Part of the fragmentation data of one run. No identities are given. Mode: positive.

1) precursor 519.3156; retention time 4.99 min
mz = [108.0846,137.1344,149.1289,174.9950,175.0711,181.0972,191.1301,193.0763,194.1168,245.0361,269.1468,295.1740,297.1029,329.2516,337.1565,339.9152,357.2348,380.0796,419.2173,426.2563,517.3226,519.3181]
y = [0.064,0.075,0.070,0.086,0.061,0.084,0.062,0.058,0.058,0.081,0.063,0.061,0.070,0.065,0.064,0.082,0.065,0.058,0.072,0.079,0.099,1.000]

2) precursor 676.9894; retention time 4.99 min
mz = [109.0644,167.0755,171.1048,174.9927,188.1530,191.1072,207.1085,219.0345,250.1234,272.9790,329.0063,348.9908,350.0105,350.9860,351.2097,352.9901,357.0603,362.1285,401.2049,438.2719,600.0906,675.3149]
y = [0.061,0.044,0.055,0.044,0.043,0.042,0.057,0.037,0.040,0.121,0.038,1.000,0.038,0.582,0.038,0.126,0.038,0.037,0.040,0.041,0.042,0.040]

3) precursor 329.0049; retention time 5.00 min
mz = [98.9842,116.9916,133.1021,146.0800,151.1083,174.9917,175.9909,176.9881,193.0028,205.0406,250.9986,252.0024,252.9990,253.0861,253.9926,254.9895,277.1429,311.2318,327.0101,327.1058,327.1948,327.2222]
y = [1.000,0.049,0.046,0.039,0.040,0.960,0.073,0.370,0.057,0.031,0.577,0.089,0.470,0.039,0.049,0.045,0.031,0.074,0.112,0.031,0.128,0.035]

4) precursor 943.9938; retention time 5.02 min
mz = [167.0685,195.1394,199.1130,211.0930,229.1245,239.1301,241.1516,252.1205,297.1071,341.0178,349.1708,392.1111,431.0598,435.2918,438.1901,461.2838,538.2769,601.2689,631.3338,813.2961,820.4373,944.0054]
y = [0.195,0.181,0.202,0.110,0.124,0.110,0.112,0.137,0.246,0.127,0.151,0.120,0.117,0.137,0.161,0.188,0.117,0.181,0.122,0.110,0.129,1.000]

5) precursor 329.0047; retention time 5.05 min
mz = [98.9843,99.0462,123.0791,125.0924,137.1302,141.0067,147.1098,169.0950,174.9929,176.9840,193.2394,215.1444,244.8799,250.9984,252.0190,252.9898,254.9982,269.1796,293.2043,311.2151,318.2040,327.0015]
y = [1.000,0.069,0.083,0.064,0.049,0.065,0.078,0.069,0.330,0.122,0.054,0.067,0.049,0.260,0.113,0.129,0.059,0.069,0.053,0.060,0.078,0.070]

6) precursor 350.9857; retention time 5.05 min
mz = [96.0794,109.0689,115.0721,166.0960,181.0800,196.2147,215.0376,228.1211,274.9691,276.9726,279.0611,283.1192,312.9943,333.2055,348.9881,349.1439,349.1996,349.3529,350.9876]
y = [0.109,0.107,0.114,0.122,0.127,0.027,0.227,0.127,0.102,0.053,0.158,0.165,0.100,0.098,0.759,0.102,0.258,0.122,1.000]

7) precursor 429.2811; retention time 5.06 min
mz = [111.0802,141.1249,223.0093,223.0916,244.2098,257.1422,294.0992,316.1281,323.2350,326.2686,341.1263,373.1968,386.0904,387.2448,392.7404,393.2548,395.2391,404.1236,409.2192,411.2438,427.2383,429.2784]
y = [0.208,0.144,0.284,0.301,0.199,0.284,0.174,0.157,0.153,0.191,0.301,0.199,0.305,0.182,0.186,0.212,0.301,0.254,0.127,0.246,0.144,1.000]

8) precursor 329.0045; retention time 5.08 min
mz = [95.0850,98.9830,109.1039,148.9877,156.1063,174.9908,176.9897,183.1734,189.0224,199.1255,201.1828,219.1881,220.1984,221.1976,233.2017,247.1643,251.0005,251.1944,253.0003,291.1987,307.2079,311.2183]
y = [0.231,0.634,0.114,1.000,0.087,0.577,0.241,0.958,0.088,0.084,0.557,0.170,0.109,0.095,0.123,0.105,0.206,0.090,0.175,0.164,0.126,0.101]

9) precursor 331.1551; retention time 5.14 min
mz = [99.0715,109.1013,120.0799,137.1344,148.9886,150.9742,166.9915,209.1172,227.1108,228.2332,231.0782,251.2641,264.2645,274.2547,277.2598,292.2669,294.2790,295.2766,311.2050,312.2928,313.2936,329.2283]
y = [0.114,0.096,0.124,0.096,0.490,0.126,0.078,0.099,0.103,0.100,0.118,0.082,0.162,0.094,0.097,0.096,1.000,0.249,0.079,0.231,0.135,0.217]

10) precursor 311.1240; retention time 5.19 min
mz = [105.0682,142.9432,157.1285,164.1186,169.0941,196.1746,212.1626,242.8658,268.2162,271.2601,273.1895,277.2659,291.1946,291.2271,295.2418,309.1737,309.2080,311.1269]
y = [0.127,0.257,0.223,0.274,0.209,0.199,0.144,0.140,0.140,0.120,0.216,0.110,0.164,0.236,0.130,0.164,0.236,1.000]

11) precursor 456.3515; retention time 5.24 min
mz = [89.0555,93.0726,109.0673,116.1098,143.0693,175.0747,177.1133,189.1613,197.0988,211.1359,238.1704,259.2142,283.1413,283.1757,297.1691,316.2409,327.2089,384.2738,439.3214,440.3362,441.3374,456.3546]
y = [0.150,0.153,0.150,0.158,0.198,0.217,0.161,0.172,0.174,0.147,0.158,0.174,0.214,0.185,0.158,0.204,0.228,0.177,0.989,0.493,0.333,1.000]

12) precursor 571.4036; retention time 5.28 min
mz = [89.0561,120.9570,124.9983,133.0850,157.1621,169.0242,171.1111,177.1113,192.9518,201.1864,208.1295,221.1386,245.2091,257.1497,289.1395,307.1654,309.1891,327.2055,343.0096,344.9993,459.2764,571.4003]
y = [0.152,0.171,0.398,0.266,0.295,1.000,0.169,0.824,0.173,0.184,0.186,0.257,0.246,0.161,0.195,0.169,0.167,0.285,0.150,0.165,0.154,0.985]

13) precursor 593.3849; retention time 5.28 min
mz = [109.0965,137.0591,160.0489,175.0779,189.0910,203.1108,205.0502,231.1603,239.0643,247.0598,248.0598,277.2138,281.1784,287.0206,311.1270,312.1353,327.1205,327.1623,361.0281,418.2420,591.2196,593.3853]
y = [0.034,0.172,0.030,0.026,0.038,0.050,0.069,0.022,0.028,0.145,0.062,0.022,0.022,0.026,0.071,0.026,0.027,0.064,0.028,0.022,0.026,1.000]

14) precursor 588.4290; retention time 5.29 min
mz = [89.0588,100.1165,131.0764,137.0596,175.0692,177.1135,189.0554,203.1004,205.0460,227.9163,245.2100,247.0622,270.0923,295.0967,327.1635,328.1719,400.2535,439.3325,558.0389,572.4042,586.3442,588.4314]
y = [0.151,0.137,0.265,0.470,0.229,0.291,0.137,0.253,0.201,0.151,0.329,0.823,0.142,0.151,0.307,0.137,0.163,0.142,0.173,0.147,0.177,1.000]

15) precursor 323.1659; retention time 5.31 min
mz = [107.0501,154.1208,157.0939,159.0851,173.1014,176.0836,177.0534,177.0838,178.0142,189.0745,190.9583,193.1622,202.0972,203.1143,212.1423,227.1029,239.1030,251.1027,259.1723,268.1028,279.1357,283.2580]
y = [0.249,0.230,0.159,0.230,0.185,1.000,0.193,0.245,0.208,0.208,0.245,0.223,0.377,0.370,0.196,0.291,0.155,0.260,0.185,0.200,0.242,0.234]

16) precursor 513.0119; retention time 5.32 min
mz = [98.9848,109.0061,188.9688,206.9823,207.9850,282.9908,283.9968,284.9884,358.9993,359.9975,360.9957,435.0061,436.0091,437.0049,438.0107,438.9978,511.0174,513.0160]
y = [0.040,0.045,0.023,1.000,0.018,0.233,0.018,0.072,0.161,0.018,0.125,0.203,0.018,0.176,0.020,0.043,0.138,0.164]

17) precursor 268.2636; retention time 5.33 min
mz = [123.1228,170.0972,207.1463,209.1309,223.2235,231.1390,251.2271,266.2044,268.2603]
y = [0.124,0.055,0.064,0.070,0.089,0.074,0.070,0.083,1.000]

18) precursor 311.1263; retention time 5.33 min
mz = [124.0788,125.0601,142.9473,167.9909,171.1118,177.1252,179.0933,181.1607,194.9378,195.1017,203.1858,213.1554,233.1508,245.2134,275.2001,291.2443,293.2003,294.2057,294.2666,295.2233,309.2105,311.1228]
y = [0.126,0.179,0.126,0.211,0.169,0.174,0.153,0.123,0.065,0.099,0.109,0.179,0.155,0.082,0.065,0.153,0.121,0.102,0.116,0.119,0.123,1.000]

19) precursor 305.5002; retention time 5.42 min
mz = [77.0121,97.1027,109.1027,150.9824,155.9892,172.9513,176.9664,205.1603,212.9852,223.1347,226.9203,252.8823,253.9873,258.1482,266.0176,276.9482,278.9099,283.0262,291.9246,292.8892,296.8703]
y = [0.222,0.234,0.197,0.105,0.111,0.169,0.228,0.098,0.203,0.120,0.169,0.126,0.123,0.086,0.135,0.132,0.160,1.000,0.215,0.240,0.231]

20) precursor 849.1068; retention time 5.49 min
mz = [179.1148,238.9929,246.9156,380.9762,382.9857,411.9487,421.0059,456.9969,458.9901,488.3068,532.9974,534.0231,534.9947,536.0011,536.9951,537.9919,563.9763,655.9908,675.9692,676.9939,808.0013,809.0007]
y = [0.090,0.163,0.113,0.190,0.096,0.128,0.090,0.100,0.110,0.104,0.877,0.099,0.951,0.223,0.651,0.106,0.157,0.101,0.148,0.183,1.000,0.242]

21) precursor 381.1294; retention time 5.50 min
mz = [106.0350,111.0412,121.1043,136.0418,193.0862,197.0802,233.2263,243.1737,251.1289,259.2444,261.2192,265.1121,281.0915,281.1595,303.2345,309.1569,309.1977,319.2303,331.2083,356.1899,379.2371,381.1255]
y = [0.252,0.138,0.141,0.159,0.141,0.141,0.153,0.102,0.147,0.102,0.099,0.099,0.102,0.180,0.144,0.180,0.153,0.108,0.237,0.084,0.501,1.000]

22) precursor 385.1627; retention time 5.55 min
mz = [113.0701,119.0818,135.0891,140.0450,142.9398,151.0977,159.0856,165.1330,177.0227,194.1216,213.1682,241.1432,277.2207,282.2761,283.0616,305.2084,305.2636,327.0016,369.2816,374.2223,383.2927,385.1642]
y = [0.061,0.064,0.057,0.061,0.054,0.149,0.068,0.080,0.046,0.052,0.050,0.053,0.059,0.227,0.060,0.049,0.047,0.051,0.227,0.048,0.050,1.000]

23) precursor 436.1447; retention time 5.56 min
mz = [172.0520,189.0352,235.0783,235.1309,237.0975,246.1116,275.0806,282.9518,283.1178,289.1426,302.1637,315.1491,322.1747,331.1846,333.1659,379.1603,395.1144,397.1636,412.1480,413.1264,414.1324,433.1501]
y = [0.104,0.112,0.116,0.143,0.118,0.131,0.149,0.120,0.131,0.173,0.124,0.187,0.125,0.137,1.000,0.110,0.269,0.108,0.169,0.249,0.127,0.110]

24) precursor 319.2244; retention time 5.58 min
mz = [123.0750,151.0706,161.0690,170.1247,177.1647,187.1695,235.2408,259.0037,273.1837,304.1790,311.0989,317.2580,319.2221]
y = [0.178,0.136,0.139,0.097,0.157,0.074,0.113,0.102,0.125,0.088,0.146,0.150,1.000]

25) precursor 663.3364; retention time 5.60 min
mz = [143.1056,165.0524,212.0920,221.1152,225.1161,252.0710,282.2744,283.2335,283.2889,305.1733,317.1773,333.3134,353.2010,393.2321,419.2596,453.2465,519.3480,526.9965,626.3566,646.4001,661.4112,663.3314]
y = [0.139,0.121,0.180,0.117,0.136,0.154,0.125,0.141,0.136,0.119,0.121,0.130,0.154,0.123,0.139,0.121,0.117,0.115,0.134,0.132,0.279,1.000]

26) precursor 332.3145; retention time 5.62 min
mz = [111.0798,149.0636,188.0855,211.1734,254.0108,255.2352,255.2999,266.2840,268.2598,268.3044,270.2726,271.1378,279.2650,279.2953,284.2953,296.2930,312.2845,314.3076,315.3102,315.8044,330.3113,332.3193]
y = [0.042,0.031,0.032,0.048,0.046,0.033,0.035,0.088,0.037,0.049,0.042,0.054,0.035,0.033,0.095,0.187,0.034,0.109,0.061,0.037,0.036,1.000]

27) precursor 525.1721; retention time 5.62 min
mz = [109.0995,125.0998,163.1049,171.1079,187.1467,193.1329,203.1394,205.1568,207.0934,242.1870,245.1470,247.9368,255.0867,265.1807,267.1561,282.2784,323.2202,365.1979,459.2217,522.2781,522.3320,525.1740]
y = [0.198,0.248,0.291,0.212,0.219,0.198,0.176,0.187,0.180,0.277,0.245,0.219,0.176,0.306,0.169,0.205,0.191,0.180,0.169,0.169,0.219,1.000]

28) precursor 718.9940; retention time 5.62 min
mz = [210.9556,228.9709,286.9574,290.9202,304.9742,306.9699,318.9543,380.9839,382.9840,394.9643,456.9954,458.9882,460.9889,470.9773,472.9598,488.9812,564.9841,565.0149,566.9881,640.9972,642.9957,717.0099]
y = [0.442,0.270,0.559,0.133,0.741,0.152,0.276,0.468,0.283,0.276,0.496,0.372,0.204,0.198,0.129,0.229,0.136,0.136,0.138,0.184,0.269,1.000]

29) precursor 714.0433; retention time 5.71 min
mz = [206.9811,210.9518,217.0019,286.9597,296.9663,301.0116,304.9709,314.9783,318.9469,362.9654,380.9772,390.9887,394.9603,456.9844,466.9898,470.9640,564.9812,640.9916,695.0139,697.0140,698.0195,699.0122]
y = [0.625,0.348,0.499,0.791,0.224,0.217,0.483,0.732,0.259,0.279,0.757,0.587,0.213,0.846,0.389,0.601,0.655,0.762,0.514,1.000,0.220,0.525]

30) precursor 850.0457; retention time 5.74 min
mz = [245.9369,265.1126,288.0122,306.9836,319.9318,320.9371,331.1904,342.9152,346.9140,364.2164,391.9245,451.9463,491.3196,543.9693,622.9851,635.9740,655.9848,675.9775,808.0005,808.9898,847.4286,850.0479]
y = [0.126,0.054,0.063,0.080,0.068,0.064,0.054,0.068,0.059,0.058,0.065,0.057,0.059,0.105,0.066,0.064,0.082,0.131,1.000,0.187,0.064,0.285]

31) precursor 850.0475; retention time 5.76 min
mz = [227.9211,245.9462,246.9231,274.1519,313.1888,319.9376,364.9272,389.0024,405.0313,451.9519,471.9539,515.9713,517.2421,517.2678,543.9647,563.9714,655.9667,675.9731,676.9791,808.0013,809.0029,850.0386]
y = [0.089,0.049,0.056,0.047,0.047,0.070,0.057,0.043,0.054,0.056,0.044,0.044,0.058,0.057,0.115,0.061,0.073,0.101,0.066,1.000,0.263,0.225]

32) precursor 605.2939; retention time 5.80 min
mz = [127.0692,135.1212,155.1090,177.1101,199.2029,201.0816,211.2064,215.1781,243.2313,260.1738,267.1548,327.2014,346.1763,351.0707,355.2079,369.2363,371.2271,481.3706,485.3471,492.3107,525.3990,605.2930]
y = [0.084,0.107,0.087,0.094,0.089,0.090,0.075,0.073,0.102,0.080,0.080,0.072,0.136,0.097,0.111,0.100,0.130,0.073,0.240,0.101,0.320,1.000]

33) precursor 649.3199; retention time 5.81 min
mz = [135.1181,147.0762,177.1237,181.1291,183.0788,217.1554,279.2358,283.1813,297.2405,369.1996,377.2029,381.1775,389.3049,437.3395,471.3497,529.3638,530.3940,569.4307,607.3738,631.4211,647.3826,649.3204]
y = [0.137,0.117,0.100,0.100,0.107,0.100,0.112,0.123,0.515,0.093,0.093,0.103,0.109,0.090,0.115,0.154,0.140,0.588,0.092,0.089,0.096,1.000]

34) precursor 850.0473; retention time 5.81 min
mz = [227.9252,230.9356,236.9604,267.9962,299.9229,319.9359,320.9242,431.9537,451.9635,471.9603,543.9606,545.9802,563.9643,583.9617,655.9706,675.9809,676.9885,693.9868,808.0005,809.0069,810.0036,850.0506]
y = [0.022,0.018,0.021,0.023,0.031,0.064,0.019,0.031,0.059,0.019,0.020,0.019,0.089,0.026,0.025,0.089,0.027,0.017,1.000,0.186,0.025,0.369]

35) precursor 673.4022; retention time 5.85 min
mz = [99.1180,109.1026,149.1109,211.2049,212.2062,215.1094,227.1198,269.1513,271.1418,319.1893,319.2816,334.2383,337.1214,337.2049,339.1874,341.2305,367.2970,381.1718,393.1558,416.2596,468.3174,635.3597]
y = [0.047,0.056,0.038,1.000,0.198,0.043,0.040,0.038,0.038,0.094,0.192,0.039,0.042,0.082,0.041,0.036,0.050,0.208,0.036,0.054,0.038,0.040]

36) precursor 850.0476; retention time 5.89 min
mz = [227.9253,236.9595,245.9346,248.9146,348.9757,385.2948,431.9470,451.9524,471.9610,503.9506,543.9614,563.9719,583.9734,635.9873,655.9731,675.9869,676.9913,768.5345,808.0021,809.0055,810.0219,850.0510]
y = [0.046,0.052,0.036,0.037,0.031,0.032,0.029,0.029,0.025,0.022,0.098,0.044,0.049,0.029,0.056,0.178,0.032,0.031,1.000,0.238,0.036,0.481]

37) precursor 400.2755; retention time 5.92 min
mz = [85.0293,111.0795,123.0823,139.1090,141.0885,147.0678,150.1376,220.2028,237.1191,267.2275,281.2486,296.2950,297.2975,315.2451,319.2818,335.2271,337.2625,339.2405,340.2469,342.2896,398.3197,400.2698]
y = [0.157,0.092,0.170,0.141,0.175,0.168,0.173,0.236,0.183,0.120,0.319,1.000,0.790,0.139,0.097,0.149,0.136,0.115,0.099,0.097,0.490,0.408]

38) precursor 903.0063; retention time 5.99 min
mz = [210.9522,217.0031,238.9839,286.9609,301.0140,304.9710,314.9928,318.9515,380.9799,394.9616,456.9919,458.9903,470.9636,472.9648,485.0162,640.9929,642.9939,825.0000,826.9916,828.9927,901.0126,903.0045]
y = [0.092,0.080,0.101,0.256,0.097,0.130,0.138,0.166,0.148,0.224,0.087,0.117,0.288,0.112,0.094,0.079,0.094,0.117,0.157,0.103,0.623,1.000]

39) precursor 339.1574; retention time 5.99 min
mz = [91.0540,105.0361,121.0997,165.0937,170.1043,181.1616,183.0971,184.0709,203.1474,259.2183,261.0410,275.2060,281.0425,283.1556,292.0584,324.2855,337.1050,337.1974,339.1562]
y = [0.165,0.146,0.131,0.129,0.104,0.095,0.107,0.134,0.134,0.211,0.192,0.119,0.099,0.121,0.112,0.027,0.170,0.032,1.000]

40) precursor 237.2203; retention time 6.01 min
mz = [85.1012,92.0609,95.0479,111.0778,123.0820,135.1208,140.1483,165.1232,177.1337,181.0843,219.1360,219.2155,224.1577,237.2241]
y = [0.177,0.126,0.141,0.185,0.164,0.161,0.203,0.064,0.126,0.172,0.195,0.418,0.044,1.000]

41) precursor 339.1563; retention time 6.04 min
mz = [96.0872,105.0734,109.0240,111.0480,121.1030,127.0970,142.9420,165.1329,189.1098,221.1615,255.2121,268.2648,275.1914,276.1992,279.2218,319.2294,321.2407,321.2768,322.2993,325.2231,337.1054,339.1613]
y = [0.116,0.138,0.125,0.120,0.092,0.199,0.116,0.129,0.111,0.079,0.118,0.058,0.074,0.069,0.076,0.065,0.180,0.069,0.079,0.063,0.374,1.000]

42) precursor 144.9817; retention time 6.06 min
mz = [99.0708,121.9678,144.9801]
y = [0.052,0.796,1.000]

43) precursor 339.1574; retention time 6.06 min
mz = [98.1037,105.0303,109.0978,133.0992,142.9369,149.0476,163.1107,183.0637,185.0688,203.1242,207.1991,209.1559,247.2004,256.2647,261.2291,293.2191,296.2999,322.2019,323.1769,337.1032,337.1541,339.1596]
y = [0.102,0.128,0.077,0.093,0.070,0.083,0.091,0.046,0.117,0.118,0.064,0.062,0.030,0.081,0.073,0.086,0.064,0.054,0.147,0.262,0.059,1.000]

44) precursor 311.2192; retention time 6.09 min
mz = [85.0925,121.0980,149.1262,173.0144,196.0142,271.1596,309.2061,309.2421,311.2156]
y = [0.059,0.016,0.069,0.117,0.107,0.068,0.140,0.087,1.000]

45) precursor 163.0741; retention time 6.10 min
mz = [104.9627,105.0319,106.0374,163.0735]
y = [0.011,0.347,0.032,1.000]

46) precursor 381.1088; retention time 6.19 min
mz = [95.0871,159.1184,163.1188,169.9987,181.0812,201.1617,227.1243,237.1033,243.0710,253.1827,293.1175,295.1448,306.2018,309.1268,314.1432,321.1375,337.1335,355.2145,359.2378,360.8993,361.2718,381.1050]
y = [0.218,0.280,0.199,0.212,0.206,0.187,0.203,0.181,0.156,0.230,0.153,0.140,0.153,0.112,0.103,0.162,0.097,0.075,0.206,0.153,0.097,1.000]

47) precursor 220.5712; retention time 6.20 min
mz = [105.0317,132.9737,179.0026,197.0121,204.0023,215.0238]
y = [1.000,0.115,0.106,0.095,0.120,0.131]

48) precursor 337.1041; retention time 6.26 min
mz = [91.0557,153.1212,171.1360,185.1126,219.0996,263.2282,294.2455,303.2071,335.1250,335.2198,335.2933,337.1008]
y = [0.027,0.034,0.055,0.039,0.044,0.037,0.038,0.028,0.154,0.042,0.037,1.000]

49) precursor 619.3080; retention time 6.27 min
mz = [248.9830,257.1413,275.1998,309.1268,329.9609,335.1263,337.2034,351.9513,352.9614,373.9585,393.9674,396.9486,413.9774,455.3243,475.9920,477.9885,499.3563,500.3577,539.9966,617.3751,617.4224,619.3071]
y = [0.009,0.015,0.013,0.012,0.009,0.013,0.009,0.011,0.013,0.010,0.017,0.009,0.011,0.014,0.012,0.020,0.109,0.023,0.031,0.020,0.012,1.000]

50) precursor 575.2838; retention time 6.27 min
mz = [117.0824,133.0853,177.1082,188.1385,192.0969,196.1086,240.0844,257.1046,257.2471,287.1209,297.1292,310.2440,327.2044,331.1841,421.2668,495.3908,496.3940,497.4111,559.3469,573.3556,573.3838,575.2808]
y = [0.062,0.141,0.055,0.057,0.048,0.049,0.048,0.048,0.049,0.048,0.054,0.051,0.045,0.066,0.059,0.361,0.120,0.051,0.046,0.048,0.050,1.000]

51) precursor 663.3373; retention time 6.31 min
mz = [175.0954,205.1187,223.1325,225.1393,227.1981,247.2052,365.1336,385.1733,389.2401,391.2271,395.1892,475.3439,543.4005,544.3848,563.4123,583.3706,583.4441,584.4384,660.4210,661.3912,661.4525,663.3387]
y = [0.019,0.017,0.028,0.015,0.015,0.018,0.019,0.018,0.016,0.017,0.015,0.039,0.054,0.022,0.016,0.016,0.075,0.021,0.024,0.036,0.129,1.000]

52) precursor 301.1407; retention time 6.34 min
mz = [90.0532,132.0978,135.1120,137.1271,153.1180,167.1018,173.0851,208.1819,211.2035,226.0499,247.2339,281.2376,282.2408,283.2285,283.2521,285.2449,299.1059,299.1518]
y = [0.274,0.118,0.482,0.356,0.689,0.526,0.126,0.281,0.793,0.407,0.304,0.415,0.304,0.378,0.430,1.000,0.296,0.437]

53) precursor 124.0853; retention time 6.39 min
mz = [123.0803,124.0413,124.0860]
y = [0.123,0.251,1.000]

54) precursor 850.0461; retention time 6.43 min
mz = [101.0583,162.0995,228.9056,245.9376,291.1962,299.9290,304.2413,319.9368,359.9377,523.9745,543.9686,563.9570,564.2524,583.9846,655.9783,656.9752,675.9826,676.9989,693.9812,808.0015,809.0030,850.0494]
y = [0.024,0.034,0.033,0.042,0.027,0.027,0.026,0.031,0.066,0.029,0.039,0.054,0.033,0.027,0.025,0.028,0.097,0.046,0.033,1.000,0.167,0.292]

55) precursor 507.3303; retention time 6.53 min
mz = [109.1056,133.0864,137.0925,149.0887,181.0838,197.1360,217.1673,229.1410,249.1382,257.1531,265.1301,281.1233,283.1717,299.1312,313.2193,320.1031,345.7418,347.1823,382.2574,504.2440,505.3191,507.3322]
y = [0.078,0.054,0.045,0.056,0.053,0.069,0.043,0.057,0.046,0.053,0.045,0.062,0.111,0.103,0.046,0.048,0.070,0.050,0.056,0.052,0.047,1.000]

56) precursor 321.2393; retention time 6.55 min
mz = [163.1144,178.1242,192.1831,211.2043,214.1642,227.1964,230.2100,265.1053,265.1326,269.0875,275.1999,277.2099,277.2342,280.2293,285.2494,299.1437,300.1379,303.2439,304.2712,305.2563,319.2245,321.2385]
y = [0.287,0.096,0.076,0.161,0.129,0.120,0.172,0.199,0.170,0.155,0.096,0.152,0.111,0.190,0.532,0.175,0.079,0.342,0.140,0.269,1.000,0.781]

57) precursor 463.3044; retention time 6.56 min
mz = [89.0590,147.1180,153.0815,156.0856,156.1317,177.1149,189.1078,207.1342,227.2352,275.1653,285.2435,290.2253,309.1807,313.2235,315.2939,320.1848,327.1376,351.2009,423.1917,446.3404,461.2910,463.3021]
y = [0.338,0.148,0.218,0.182,0.203,0.366,0.148,0.203,0.146,0.143,0.148,0.177,0.138,0.187,0.132,0.140,0.166,0.140,0.286,0.140,0.226,1.000]

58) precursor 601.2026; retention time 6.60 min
mz = [84.0560,141.0955,141.1633,177.1144,220.9711,227.1231,233.0808,241.1341,248.0760,279.1072,281.1025,301.1475,305.2230,365.1320,375.2129,381.0887,401.2824,472.2875,479.1657,598.4457,599.4023,601.2024]
y = [0.054,0.050,0.052,0.044,0.046,0.059,0.127,0.045,0.046,0.052,0.048,0.046,0.064,0.048,0.048,0.107,0.054,0.053,0.070,0.048,0.082,1.000]

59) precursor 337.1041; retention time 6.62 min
mz = [151.1018,233.1698,259.2062,261.0209,279.1172,294.1995,295.2212,297.1613,319.2747,335.1658,335.2612,335.2992,335.3340,337.1036]
y = [0.089,0.081,0.042,0.086,0.048,0.043,0.050,0.042,0.069,0.057,0.063,0.044,0.053,1.000]

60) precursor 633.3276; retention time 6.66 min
mz = [113.0692,119.0855,166.1320,184.0274,191.1361,235.0117,271.1966,304.2251,312.1652,317.1761,321.2484,346.2421,391.2865,427.3143,471.3580,513.3742,553.3812,553.4384,575.4301,631.3710,631.4160,633.3238]
y = [0.038,0.064,0.048,0.056,0.038,0.038,0.030,0.031,0.045,0.042,0.034,0.034,0.030,0.030,0.031,0.118,0.033,0.068,0.033,0.039,0.142,1.000]

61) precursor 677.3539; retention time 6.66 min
mz = [95.0864,117.0875,123.0383,167.1034,209.1615,234.1155,283.2663,325.2757,326.2797,380.2491,405.2225,421.1852,458.2344,473.3125,488.3587,557.4109,597.4127,597.4507,597.4961,598.4573,675.4208,677.3596]
y = [0.035,0.035,0.043,0.036,0.034,0.033,0.067,0.067,0.053,0.035,0.037,0.054,0.036,0.036,0.036,0.098,0.034,0.038,0.039,0.060,0.057,1.000]

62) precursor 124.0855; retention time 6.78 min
mz = [123.0833,123.9574,123.9666,124.0440,124.0889]
y = [0.137,0.112,0.141,0.106,1.000]

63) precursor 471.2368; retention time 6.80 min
mz = [91.0505,95.0848,97.0990,119.0832,121.1002,195.1203,215.1293,235.1712,249.2156,269.0936,296.3258,322.1530,339.2628,391.2693,391.3399,392.3528,396.1877,451.3099,455.3364,467.3285,469.3318,471.2369]
y = [0.042,0.042,0.068,0.030,0.049,0.171,0.035,0.049,0.032,0.033,0.035,0.048,0.039,0.048,0.243,0.052,0.037,0.032,0.046,0.036,0.143,1.000]

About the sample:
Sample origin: Homo sapiens
MS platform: maXis
Preparation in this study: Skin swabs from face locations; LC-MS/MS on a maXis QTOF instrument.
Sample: treatment: no cleanser (washout, water only); material: facial skin swab; time: end of washout, week 4
Project: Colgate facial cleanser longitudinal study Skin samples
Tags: Facial cleanser, skin, temporal
Accession: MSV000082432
